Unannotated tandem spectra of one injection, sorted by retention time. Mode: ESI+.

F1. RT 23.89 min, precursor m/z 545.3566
316.334 (32), 317.223 (41), 442.471 (11), 471.418 (6), 485.314 (18), 486.273 (100), 487.269 (18), 489.172 (17), 527.496 (39), 528.373 (8)

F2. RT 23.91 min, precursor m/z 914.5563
581.360 (10), 624.672 (5), 637.316 (100), 846.252 (4), 853.405 (5), 864.769 (4), 898.294 (6), 910.858 (7)

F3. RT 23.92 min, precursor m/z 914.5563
439.364 (8), 467.339 (6), 520.520 (9), 637.391 (100), 686.449 (9), 810.752 (8), 882.461 (13), 896.330 (10), 897.221 (9), 897.948 (6)

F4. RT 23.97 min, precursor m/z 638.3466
337.027 (4), 393.090 (8), 394.094 (6), 525.185 (8), 526.188 (28), 581.248 (14), 582.252 (100)

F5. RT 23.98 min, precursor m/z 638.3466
581.300 (17), 582.297 (100), 621.361 (10)

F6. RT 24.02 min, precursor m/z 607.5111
272.243 (16), 280.213 (18), 336.233 (30), 337.295 (30), 495.319 (22), 538.272 (15), 550.351 (14), 551.398 (100), 589.424 (67), 590.345 (17)

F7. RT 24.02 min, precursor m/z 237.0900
116.969 (100), 134.980 (13), 195.038 (78)

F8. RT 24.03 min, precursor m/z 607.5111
272.186 (16), 280.149 (20), 335.259 (22), 336.286 (34), 337.311 (33), 549.311 (18), 551.378 (100), 589.424 (74), 590.436 (35), 598.883 (22)

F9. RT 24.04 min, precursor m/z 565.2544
159.082 (20), 215.145 (44), 223.054 (58), 271.208 (75), 279.117 (76), 335.181 (42), 377.095 (29), 453.127 (60), 509.192 (98), 565.261 (100)

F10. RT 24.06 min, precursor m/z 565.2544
215.085 (5), 271.221 (11), 279.127 (7), 335.197 (16), 453.077 (7), 509.203 (100), 547.482 (5)

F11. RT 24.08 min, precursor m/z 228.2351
97.118 (8), 102.115 (35), 144.177 (9), 166.116 (9), 181.164 (9), 193.250 (51), 195.054 (9), 200.175 (11), 210.106 (100), 211.141 (21)

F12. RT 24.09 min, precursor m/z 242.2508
116.106 (14), 138.177 (14), 150.053 (13), 173.102 (29), 185.118 (47), 186.182 (20), 187.177 (23), 212.066 (26), 224.246 (100), 225.222 (19)

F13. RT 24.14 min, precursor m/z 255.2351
109.133 (7), 123.102 (7), 149.147 (8), 163.135 (9), 205.212 (8), 209.129 (19), 219.194 (43), 223.126 (32), 237.170 (100), 238.285 (8)

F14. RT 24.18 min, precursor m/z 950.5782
627.554 (28), 726.301 (26), 818.848 (27), 844.389 (35), 859.771 (34), 906.530 (28), 914.537 (31), 920.203 (45), 933.217 (100), 934.141 (30)

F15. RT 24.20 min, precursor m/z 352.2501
165.164 (7), 192.977 (6), 194.164 (12), 280.309 (5), 306.300 (11), 310.312 (10), 317.337 (15), 334.319 (68), 335.297 (100)

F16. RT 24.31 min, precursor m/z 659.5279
135.045 (21), 142.135 (7), 155.095 (69), 170.944 (10), 172.111 (100), 188.072 (38), 346.347 (9), 488.370 (9), 500.589 (14), 642.551 (35)

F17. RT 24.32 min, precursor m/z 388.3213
149.039 (13), 237.169 (12), 279.089 (13), 328.191 (10), 332.108 (15), 342.684 (10), 353.287 (34), 356.324 (13), 371.406 (100), 372.254 (13)

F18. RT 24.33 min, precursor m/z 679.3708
318.195 (35), 320.264 (27), 336.205 (36), 369.152 (26), 621.423 (30), 623.468 (30), 633.844 (52), 647.432 (55), 661.511 (67), 662.600 (100)

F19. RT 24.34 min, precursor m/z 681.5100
195.046 (55), 283.240 (49), 475.332 (60), 605.511 (47), 622.423 (60), 623.608 (69), 625.379 (44), 649.333 (45), 663.406 (100), 664.437 (59)

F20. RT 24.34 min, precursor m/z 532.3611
319.113 (13), 375.176 (100), 431.239 (32), 487.301 (5)

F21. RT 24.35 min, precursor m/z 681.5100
195.050 (55), 352.301 (22), 596.320 (31), 622.208 (100), 623.128 (28), 625.134 (44), 643.096 (24), 663.410 (80), 664.644 (50), 672.913 (32)

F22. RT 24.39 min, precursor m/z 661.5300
155.077 (51), 172.021 (93), 173.128 (100), 188.207 (68), 605.338 (87), 606.390 (73), 617.425 (37), 643.074 (39), 644.190 (56), 649.761 (55)

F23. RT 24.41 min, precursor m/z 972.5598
306.316 (8), 352.395 (32), 555.777 (6), 603.453 (7), 643.369 (100), 738.408 (16), 928.523 (5), 941.537 (9), 954.554 (7), 955.488 (9)

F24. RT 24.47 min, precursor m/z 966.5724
427.740 (65), 531.284 (57), 539.369 (52), 574.536 (66), 629.212 (94), 767.429 (73), 922.828 (55), 931.720 (100), 948.893 (69), 949.797 (58)

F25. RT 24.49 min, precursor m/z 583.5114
165.033 (5), 241.065 (14), 297.128 (49), 353.191 (20), 471.138 (15), 527.201 (100), 528.205 (8)

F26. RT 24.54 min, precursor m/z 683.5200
230.026 (14), 280.173 (12), 294.230 (13), 429.079 (32), 625.581 (11), 627.394 (11), 638.203 (100), 651.503 (11), 665.533 (37), 666.393 (21)

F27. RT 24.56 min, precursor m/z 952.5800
234.202 (48), 283.097 (49), 622.288 (68), 623.360 (100), 685.271 (57), 761.482 (40), 812.614 (54), 892.914 (83), 895.721 (46), 905.706 (42)

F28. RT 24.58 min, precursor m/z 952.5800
520.270 (55), 531.436 (67), 725.628 (65), 775.583 (65), 849.438 (57), 857.278 (51), 868.380 (57), 917.612 (71), 924.536 (90), 935.719 (100)

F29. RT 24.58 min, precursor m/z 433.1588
98.985 (2), 147.118 (9), 189.166 (2), 215.145 (2), 223.054 (3), 245.000 (17), 279.117 (3), 321.032 (8), 377.095 (12), 433.159 (100)

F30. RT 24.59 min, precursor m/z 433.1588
215.105 (9), 223.056 (9), 244.964 (9), 279.086 (26), 320.990 (33), 335.144 (8), 377.096 (100), 415.329 (11), 416.240 (4)

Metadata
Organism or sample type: Mus musculus
MS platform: LTQ Orbitrap Velos
Preparation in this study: Lipid extraction from about 2x10^5 dendritic cells; LC-MS in positive ion mode on an LTQ Orbitrap Velos.
Method: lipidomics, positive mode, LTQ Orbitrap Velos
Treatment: West Nile virus wild type (WNV-NY)
Material: dendritic cells
Time: 4 h
Study: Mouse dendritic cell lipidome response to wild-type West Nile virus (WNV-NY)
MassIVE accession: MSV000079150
